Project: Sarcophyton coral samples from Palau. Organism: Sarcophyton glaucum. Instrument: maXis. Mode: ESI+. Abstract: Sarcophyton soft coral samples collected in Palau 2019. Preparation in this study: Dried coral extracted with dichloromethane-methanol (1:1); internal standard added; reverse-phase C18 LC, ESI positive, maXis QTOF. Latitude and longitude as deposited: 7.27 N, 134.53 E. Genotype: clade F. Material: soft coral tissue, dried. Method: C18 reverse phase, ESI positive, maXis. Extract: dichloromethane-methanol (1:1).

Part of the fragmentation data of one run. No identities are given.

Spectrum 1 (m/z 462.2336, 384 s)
mz,I(rel)
462.233,100
434.237,3
427.257,2
426.254,7
398.261,2
352.156,2
294.304,3
288.180,5
250.161,1
217.066,1

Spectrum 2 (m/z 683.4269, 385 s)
mz,I(rel)
681.375,4
368.185,4
367.180,21
355.213,7
354.203,25
353.200,100
339.182,9

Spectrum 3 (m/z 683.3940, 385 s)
mz,I(rel)
683.394,100
665.383,1
655.401,1
639.403,1
368.183,3
367.180,11
354.204,3
353.200,15
340.187,1
339.183,5

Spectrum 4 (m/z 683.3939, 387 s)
mz,I(rel)
683.394,100
665.383,1
655.399,1
639.404,1
368.183,2
367.180,9
355.213,1
354.203,3
353.200,13
339.184,3

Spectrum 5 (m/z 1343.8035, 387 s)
mz,I(rel)
685.400,11
684.397,43
683.393,100
655.398,5

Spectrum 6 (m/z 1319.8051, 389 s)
mz,I(rel)
685.401,4
684.396,11
683.393,22
673.401,11
672.396,43
671.393,100
657.413,5
656.401,4
655.398,5

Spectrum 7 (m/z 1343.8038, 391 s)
mz,I(rel)
713.405,5
685.401,12
684.396,44
683.394,100
655.398,5

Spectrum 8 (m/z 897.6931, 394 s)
mz,I(rel)
472.335,3
471.326,14
395.307,7
318.299,15
317.294,100
299.285,5
184.053,7
133.022,5
93.022,26
75.008,5

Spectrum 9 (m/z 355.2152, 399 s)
mz,I(rel)
355.215,72
353.200,3
311.339,19
310.335,100

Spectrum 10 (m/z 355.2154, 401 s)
mz,I(rel)
355.215,98
353.200,4
311.339,19
310.335,100

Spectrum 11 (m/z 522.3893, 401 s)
mz,I(rel)
522.388,100
483.341,7
240.084,33
185.056,6
184.052,91
181.005,24
166.039,6
124.972,31
104.076,69
86.063,14

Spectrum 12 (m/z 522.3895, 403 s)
mz,I(rel)
522.389,100
483.341,6
240.083,35
185.056,8
184.052,92
181.004,24
166.041,6
124.972,32
104.076,81
86.063,16

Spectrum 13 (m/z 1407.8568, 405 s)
mz,I(rel)
717.427,13
716.424,46
715.420,100
713.403,6
399.208,5

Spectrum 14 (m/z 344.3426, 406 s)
mz,I(rel)
344.342,100
342.170,14
341.166,15
159.093,13
147.091,12
133.074,17
121.072,16
119.058,12
107.056,12
74.025,71

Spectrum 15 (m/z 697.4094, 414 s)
mz,I(rel)
697.409,100
639.397,4
638.391,11
637.386,27
382.198,8
381.196,35
340.187,9
339.183,33
322.175,2
321.172,9

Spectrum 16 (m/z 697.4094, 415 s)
mz,I(rel)
697.409,100
639.397,4
638.391,14
637.387,24
382.200,11
381.196,38
380.189,4
340.188,10
339.184,36
321.173,11

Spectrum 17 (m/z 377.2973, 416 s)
mz,I(rel)
377.297,25
180.125,11
179.121,100
123.052,8
109.034,4

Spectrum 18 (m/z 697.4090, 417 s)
mz,I(rel)
697.409,100
639.396,5
638.391,19
637.387,38
593.396,7
382.200,6
381.196,23
340.188,8
339.183,26
321.172,5

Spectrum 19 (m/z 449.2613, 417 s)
mz,I(rel)
449.262,100
447.248,4
324.243,26
302.202,5
301.199,31
250.164,4
184.050,6
176.096,6
105.037,4
104.077,6

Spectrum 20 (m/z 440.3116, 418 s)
mz,I(rel)
440.311,100
425.288,3
377.314,5
376.311,19
362.294,2
360.314,7
194.095,2
166.061,2
152.044,10
124.009,2

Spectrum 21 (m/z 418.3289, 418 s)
mz,I(rel)
355.331,22
354.328,100
337.319,12
336.316,46
108.018,13
90.004,4

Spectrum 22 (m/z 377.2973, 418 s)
mz,I(rel)
377.297,100
359.285,8
322.235,11
321.232,60
180.125,8
179.122,71
137.069,6
133.075,5
123.052,63
109.034,8

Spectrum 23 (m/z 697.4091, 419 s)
mz,I(rel)
697.409,100
638.390,18
637.386,37
593.395,5
382.201,7
381.197,17
341.197,5
340.190,6
339.183,22
321.173,5

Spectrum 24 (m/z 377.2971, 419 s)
mz,I(rel)
377.297,100
359.286,10
322.235,15
321.232,72
303.220,7
179.122,35
137.070,7
124.056,8
123.052,80
109.035,8

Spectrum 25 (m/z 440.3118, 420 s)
mz,I(rel)
440.312,100
425.287,3
421.263,5
377.313,3
376.310,17
361.318,2
360.315,6
211.077,3
166.062,4
152.044,10

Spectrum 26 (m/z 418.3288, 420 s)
mz,I(rel)
400.284,3
399.281,8
355.331,23
354.328,100
337.320,12
336.316,47
108.018,13

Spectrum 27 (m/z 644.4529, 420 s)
mz,I(rel)
644.453,100
642.419,8
641.417,14
521.509,6
520.507,19
502.495,17
339.183,8
264.255,14
132.076,14
104.076,45

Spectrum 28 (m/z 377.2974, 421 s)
mz,I(rel)
377.297,100
322.234,12
321.232,55
311.301,7
303.220,8
179.122,55
135.054,10
124.056,8
123.052,80
109.035,7

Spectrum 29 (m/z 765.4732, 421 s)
mz,I(rel)
765.472,93
681.410,4
450.266,10
449.263,31
448.277,9
339.184,8
185.056,4
184.052,100

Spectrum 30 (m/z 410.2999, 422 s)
mz,I(rel)
410.300,100
395.276,5
347.302,4
346.298,17
332.287,2
276.217,2
206.132,6
192.118,2
136.047,12
123.037,3

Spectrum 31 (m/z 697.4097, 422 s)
mz,I(rel)
697.409,100
639.399,9
638.390,13
637.386,27
593.398,5
382.202,12
381.195,15
340.189,7
339.183,17
338.175,7

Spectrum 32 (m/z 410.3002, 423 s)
mz,I(rel)
410.300,100
408.279,4
395.278,5
347.302,3
346.297,12
311.174,5
199.126,4
157.077,4
136.048,10
123.037,5

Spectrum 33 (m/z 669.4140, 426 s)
mz,I(rel)
669.413,100
651.406,3
625.424,2
355.213,3
355.181,3
354.204,9
353.200,33
341.197,2
340.187,6
339.184,21

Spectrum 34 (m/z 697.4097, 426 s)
mz,I(rel)
697.409,100
638.391,10
637.387,22
383.211,15
382.199,24
381.195,75
367.185,19
340.188,14
339.183,66
321.173,19

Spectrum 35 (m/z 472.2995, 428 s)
mz,I(rel)
472.299,100
414.282,3
413.280,17
412.276,66
375.242,4
315.218,4

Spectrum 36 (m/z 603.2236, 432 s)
mz,I(rel)
603.224,100
544.207,15
529.213,13
529.191,12
528.210,29
527.205,79
501.221,12
500.214,34
499.209,66
498.203,60

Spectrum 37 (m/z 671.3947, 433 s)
mz,I(rel)
671.397,42
669.414,100
356.187,6
355.208,4
355.179,8
354.206,9
353.200,28
352.191,4
340.188,5
339.184,18

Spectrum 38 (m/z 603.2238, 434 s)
mz,I(rel)
603.223,100
544.209,15
543.200,13
529.218,20
528.208,32
527.205,68
501.224,15
500.216,37
499.209,74
498.202,63

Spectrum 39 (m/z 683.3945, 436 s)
mz,I(rel)
683.393,100
369.232,12
369.195,6
368.185,13
367.179,49
355.180,17
353.165,6
340.188,5
339.184,29
184.053,5

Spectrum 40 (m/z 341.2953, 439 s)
mz,I(rel)
339.184,100
285.134,8
282.265,11
226.111,9
225.109,21
149.069,8
147.090,9
121.072,8
119.057,7
85.067,9

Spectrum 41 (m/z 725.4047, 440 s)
mz,I(rel)
725.404,52
665.381,5
397.194,5
382.199,21
381.196,79
369.188,4
368.183,25
367.180,100
321.171,12

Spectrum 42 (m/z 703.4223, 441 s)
mz,I(rel)
703.423,72
701.431,83
701.410,78
700.402,100
643.397,22
625.387,43
607.381,24
371.174,23
355.176,20
179.085,82

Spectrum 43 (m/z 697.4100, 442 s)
mz,I(rel)
697.409,100
639.400,5
638.389,10
637.387,21
381.196,10
368.183,5
367.180,17
353.201,7
341.199,6
339.182,7

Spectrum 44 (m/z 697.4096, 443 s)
mz,I(rel)
697.409,100
639.398,5
638.391,16
637.387,32
593.397,4
381.197,6
367.180,14
353.202,4
341.200,3
339.184,11

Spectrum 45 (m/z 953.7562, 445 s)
mz,I(rel)
499.358,4
423.340,5
346.330,26
345.327,100
327.315,6
93.022,24
75.008,5

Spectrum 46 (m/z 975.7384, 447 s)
mz,I(rel)
973.614,9
658.419,4
657.416,6
656.397,4
655.401,6
501.362,6
500.363,29
499.358,100
424.315,13
333.229,6

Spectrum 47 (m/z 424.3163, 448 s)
mz,I(rel)
424.316,100
409.292,3
361.319,4
360.315,14
220.149,3
206.133,2
178.099,2
150.065,4
136.047,6
109.020,2

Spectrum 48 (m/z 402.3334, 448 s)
mz,I(rel)
339.336,20
338.332,100
108.017,11

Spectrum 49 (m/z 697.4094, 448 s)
mz,I(rel)
697.409,100
368.183,19
367.180,74
354.203,14
353.200,60

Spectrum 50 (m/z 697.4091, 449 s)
mz,I(rel)
697.409,100
368.183,19
367.180,81
354.203,15
353.200,64

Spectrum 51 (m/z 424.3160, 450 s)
mz,I(rel)
424.316,100
422.302,8
409.292,3
361.319,4
360.315,15
346.299,2
220.149,4
206.134,3
150.064,6
136.047,6

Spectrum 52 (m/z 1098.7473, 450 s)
mz,I(rel)
699.416,12
698.413,46
697.409,100
426.318,5
425.319,25
424.316,91
423.303,4
422.300,18
367.179,7
353.200,8

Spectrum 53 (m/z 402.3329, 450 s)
mz,I(rel)
339.337,20
338.332,100
108.017,14

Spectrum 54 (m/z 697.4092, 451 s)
mz,I(rel)
697.408,100
695.391,5
639.403,7
637.387,3
381.195,5
368.183,20
367.180,80
354.203,15
353.200,65
339.182,6

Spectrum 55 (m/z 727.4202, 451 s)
mz,I(rel)
727.420,100
725.405,4
411.206,5
399.202,4
398.195,16
397.192,67
354.204,3
353.200,12
351.185,3
337.167,4

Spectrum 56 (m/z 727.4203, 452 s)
mz,I(rel)
727.420,100
725.402,4
399.202,5
398.195,20
397.192,83
354.204,4
353.200,16
351.183,4
337.167,7

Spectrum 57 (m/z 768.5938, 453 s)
mz,I(rel)
768.592,7
766.476,13
765.472,20
450.265,4
449.261,11
185.055,6
184.052,100

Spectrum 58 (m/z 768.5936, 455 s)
mz,I(rel)
768.592,7
766.476,15
765.473,25
450.266,4
449.262,11
185.055,5
184.052,100

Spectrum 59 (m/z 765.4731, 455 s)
mz,I(rel)
765.473,36
450.265,5
449.261,15
185.056,4
184.052,100

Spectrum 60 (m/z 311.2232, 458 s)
mz,I(rel)
311.223,100
268.285,11
217.069,7
211.127,9
183.095,7
182.091,10
173.109,6
135.089,6
109.073,6
105.039,10

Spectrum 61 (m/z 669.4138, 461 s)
mz,I(rel)
669.413,88
667.399,7
356.186,6
355.209,6
355.180,5
354.204,29
353.200,100
341.198,7
340.188,11
339.183,39

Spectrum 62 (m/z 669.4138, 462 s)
mz,I(rel)
669.413,98
667.399,15
385.192,10
355.213,18
355.180,14
354.206,44
353.199,100
341.198,19
340.189,15
339.183,46

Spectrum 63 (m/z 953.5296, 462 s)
mz,I(rel)
953.529,100
951.576,4
791.476,2
705.350,3
652.301,3
651.297,8
641.412,4
639.400,2
339.183,3
184.053,3

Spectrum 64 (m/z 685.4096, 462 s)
mz,I(rel)
685.411,100
683.401,19
682.602,7
399.207,11
369.195,7
356.184,11
355.179,40
354.207,13
353.200,26
339.182,9

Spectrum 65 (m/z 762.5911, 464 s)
mz,I(rel)
762.588,8
760.578,6
449.262,5
430.374,5
429.372,27
428.368,100
369.291,6
184.052,16
84.995,4

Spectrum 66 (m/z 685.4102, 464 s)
mz,I(rel)
685.409,100
683.426,24
682.600,8
397.194,19
369.196,8
356.183,10
355.179,46
354.206,8
353.200,20
339.182,9

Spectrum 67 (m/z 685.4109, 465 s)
mz,I(rel)
685.411,100
683.423,17
682.596,7
397.192,10
371.212,12
369.193,8
356.183,12
355.179,57
354.207,8
353.199,24

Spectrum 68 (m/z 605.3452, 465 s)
mz,I(rel)
605.344,100
603.425,4
356.183,17
355.179,83
283.118,4
274.137,5
273.132,9
252.151,12
251.149,69
209.135,5

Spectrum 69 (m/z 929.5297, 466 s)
mz,I(rel)
929.529,100
926.725,1
768.479,1
767.483,2
680.339,2
679.331,5
654.320,2
653.318,7
566.550,2
184.052,2

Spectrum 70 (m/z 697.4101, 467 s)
mz,I(rel)
697.410,100
695.392,4
657.413,4
639.401,8
381.196,4
368.182,11
367.180,39
354.204,4
353.200,19
339.185,5

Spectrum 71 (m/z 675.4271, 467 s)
mz,I(rel)
675.424,23
673.418,59
672.401,100
643.397,18
625.390,21
356.185,27
355.178,22
340.189,28
339.183,26
179.086,33

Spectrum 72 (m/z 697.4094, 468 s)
mz,I(rel)
697.409,100
695.396,3
655.398,1
639.402,3
381.194,2
368.185,4
367.180,21
354.202,3
353.200,12
339.184,4

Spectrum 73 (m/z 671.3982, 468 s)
mz,I(rel)
671.396,100
669.413,24
356.187,14
355.212,10
355.179,21
354.205,7
353.200,16
340.189,12
339.184,41
325.130,10

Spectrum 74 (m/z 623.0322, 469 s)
mz,I(rel)
623.033,100
558.016,26
540.004,83
477.985,34
475.990,14
455.983,15
415.967,10
413.971,9
393.963,13
339.183,12

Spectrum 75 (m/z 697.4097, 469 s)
mz,I(rel)
697.409,100
695.393,2
639.405,3
637.385,1
381.196,2
368.183,5
367.181,24
354.202,4
353.200,16
339.182,4

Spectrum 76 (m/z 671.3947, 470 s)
mz,I(rel)
671.394,100
669.412,17
546.525,3
357.193,3
356.186,12
355.179,23
353.201,7
341.197,5
340.187,9
339.184,41

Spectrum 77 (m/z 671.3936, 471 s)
mz,I(rel)
671.394,100
669.411,19
528.512,3
356.184,9
355.179,25
354.207,5
353.199,10
341.195,3
340.187,12
339.184,47

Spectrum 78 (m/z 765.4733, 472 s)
mz,I(rel)
765.473,59
450.265,9
449.261,27
185.056,5
184.052,100

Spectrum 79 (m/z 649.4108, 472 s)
mz,I(rel)
523.526,31
522.522,100
521.509,16
503.499,10
373.230,36
339.184,9
333.196,37
301.168,10
203.087,53
165.068,10

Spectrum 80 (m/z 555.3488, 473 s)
mz,I(rel)
555.349,100
382.294,3
381.290,15
197.022,1

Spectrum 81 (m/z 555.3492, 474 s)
mz,I(rel)
555.348,100
382.293,3
381.290,10

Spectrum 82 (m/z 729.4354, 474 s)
mz,I(rel)
729.436,100
727.418,3
726.406,2
401.214,2
400.211,16
399.207,66
354.204,5
353.200,21
339.182,4
184.052,11

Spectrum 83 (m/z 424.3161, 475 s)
mz,I(rel)
424.316,100
409.292,3
361.319,3
360.315,16
206.133,3
192.116,3
191.086,4
173.072,2
164.081,3
137.056,5

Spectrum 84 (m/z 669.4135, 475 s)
mz,I(rel)
669.413,100
667.400,5
546.524,6
528.513,6
355.211,6
354.205,15
353.200,39
341.199,9
340.189,4
339.184,17

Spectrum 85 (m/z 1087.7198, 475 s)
mz,I(rel)
730.435,13
729.432,37
685.425,9
671.423,12
669.420,14
557.360,11
556.351,28
555.348,100
424.318,9
357.197,7

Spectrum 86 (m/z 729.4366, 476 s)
mz,I(rel)
729.436,100
727.422,3
401.212,3
400.211,21
399.207,76
354.203,7
353.200,25
339.183,5
184.052,8

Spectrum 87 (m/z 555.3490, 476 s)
mz,I(rel)
555.349,100
553.333,1
552.607,2
382.294,3
381.291,10
355.060,1
213.145,1
197.020,1
173.109,1
95.053,1

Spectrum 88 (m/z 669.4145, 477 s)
mz,I(rel)
669.412,100
667.399,21
546.521,20
528.509,18
355.177,13
354.203,18
353.200,61
341.198,18
339.182,21
262.238,10

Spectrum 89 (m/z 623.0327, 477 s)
mz,I(rel)
623.031,100
558.015,22
541.007,10
540.004,81
477.985,35
475.991,18
455.983,15
413.968,11
393.962,16
339.183,26

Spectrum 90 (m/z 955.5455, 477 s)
mz,I(rel)
955.545,100
953.560,1
793.492,1
681.339,1
680.336,4
679.332,11
653.421,1
625.422,1
517.275,1
333.230,1

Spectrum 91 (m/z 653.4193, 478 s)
mz,I(rel)
653.418,100
651.406,4
368.184,13
367.179,52
355.180,5
353.200,6
341.198,25
339.184,26
337.167,6
84.996,6

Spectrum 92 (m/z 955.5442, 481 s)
mz,I(rel)
955.545,100
793.494,2
706.353,1
705.347,3
654.318,2
653.313,7
641.419,1
623.406,1
541.370,1
307.216,1

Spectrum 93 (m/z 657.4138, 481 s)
mz,I(rel)
657.413,59
655.567,21
655.407,28
654.566,46
654.420,13
357.196,16
355.180,16
342.202,26
341.198,100
339.182,29

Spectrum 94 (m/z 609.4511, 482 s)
mz,I(rel)
609.447,80
541.370,40
307.215,100
285.209,28
267.196,35
215.162,30
201.145,31
159.093,31
135.091,36
133.074,32

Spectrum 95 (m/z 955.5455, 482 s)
mz,I(rel)
955.544,100
705.355,3
654.328,2
653.318,6
641.414,3
626.427,2
625.422,3
542.372,2
541.369,9
437.186,2

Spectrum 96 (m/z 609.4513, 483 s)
mz,I(rel)
609.444,60
607.392,48
542.372,37
541.368,100
357.196,36
356.181,21
355.178,36
337.165,19
307.216,53
135.089,32

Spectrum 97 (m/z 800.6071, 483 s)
mz,I(rel)
800.607,100
798.635,4
797.625,6
797.486,3
185.057,12
184.052,85
132.075,8
104.076,18

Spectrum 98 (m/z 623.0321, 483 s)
mz,I(rel)
623.031,98
558.014,27
540.003,90
477.985,32
475.988,20
455.982,15
413.971,13
393.964,17
340.187,17
339.183,100

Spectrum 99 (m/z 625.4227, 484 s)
mz,I(rel)
625.422,41
623.408,8
623.033,25
622.029,100
558.015,5
540.004,12
477.986,5
340.188,8
339.183,35
338.176,6

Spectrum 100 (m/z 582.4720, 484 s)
mz,I(rel)
582.472,100
268.149,4
267.145,30
257.233,5
165.105,5
157.026,16
144.075,4
137.107,4
123.089,4
84.995,23

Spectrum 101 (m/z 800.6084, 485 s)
mz,I(rel)
800.607,100
798.636,4
797.627,5
185.056,10
184.052,85
132.075,8
104.076,14

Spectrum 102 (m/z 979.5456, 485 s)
mz,I(rel)
979.549,100
977.643,8
976.637,7
975.632,7
705.344,4
677.320,8
625.425,11
544.360,4
184.057,5
104.077,4

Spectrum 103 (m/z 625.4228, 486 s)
mz,I(rel)
625.422,29
623.407,21
623.031,25
622.029,100
558.016,5
540.004,12
477.987,5
340.187,8
339.183,35
338.176,3

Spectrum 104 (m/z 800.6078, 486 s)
mz,I(rel)
800.607,100
798.634,4
797.629,5
185.056,10
184.052,92
132.075,7
104.076,19

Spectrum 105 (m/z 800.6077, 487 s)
mz,I(rel)
800.607,100
798.640,4
797.628,4
185.055,11
184.052,88
132.075,8
104.076,21

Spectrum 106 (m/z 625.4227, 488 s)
mz,I(rel)
625.423,24
623.408,6
623.032,24
622.029,100
558.015,4
540.004,13
477.986,5
340.188,5
339.183,19

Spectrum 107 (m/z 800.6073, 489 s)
mz,I(rel)
800.607,100
798.637,3
797.626,4
185.056,9
184.052,84
132.075,9
104.076,24

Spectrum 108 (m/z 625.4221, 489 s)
mz,I(rel)
625.423,26
623.406,5
623.032,22
622.029,100
558.016,4
540.004,13
477.984,5
340.188,6
339.183,19

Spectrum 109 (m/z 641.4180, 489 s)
mz,I(rel)
641.418,100
639.403,11
520.507,5
518.492,7
500.480,6
356.182,14
355.179,62
341.198,5
339.182,8
262.238,5

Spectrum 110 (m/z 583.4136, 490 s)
mz,I(rel)
209.113,69
183.096,73
173.110,86
171.095,79
159.093,63
157.077,100
145.075,92
143.060,65
121.073,67
119.057,87

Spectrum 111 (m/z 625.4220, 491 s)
mz,I(rel)
625.423,26
623.408,5
623.031,23
622.029,100
558.014,4
540.004,12
477.985,5
340.188,5
339.183,10

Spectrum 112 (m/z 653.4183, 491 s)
mz,I(rel)
653.418,33
369.186,3
368.183,24
367.179,100
341.199,4
339.183,4
337.165,4

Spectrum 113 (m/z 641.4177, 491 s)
mz,I(rel)
641.418,100
639.410,26
520.506,10
518.489,17
500.481,14
356.184,18
355.178,77
339.183,18
264.254,11
262.240,11

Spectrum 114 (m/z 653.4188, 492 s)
mz,I(rel)
653.419,27
369.186,3
368.183,23
367.180,100
339.183,4

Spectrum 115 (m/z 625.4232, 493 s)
mz,I(rel)
625.422,36
623.406,8
623.033,23
622.029,100
558.015,4
540.005,13
477.985,5
340.189,5
339.184,15

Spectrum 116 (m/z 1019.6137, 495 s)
mz,I(rel)
1019.618,38
1017.638,27
1016.646,22
625.417,23
371.171,20
359.250,33
355.178,22
334.237,24
333.232,100
285.207,32

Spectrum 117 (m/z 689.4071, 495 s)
mz,I(rel)
687.425,37
686.443,15
371.212,18
369.196,11
358.196,19
357.193,44
356.186,80
355.179,100
341.195,9
184.052,15

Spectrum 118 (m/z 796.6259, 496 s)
mz,I(rel)
796.624,8
185.055,6
184.052,100
132.075,4
104.076,8
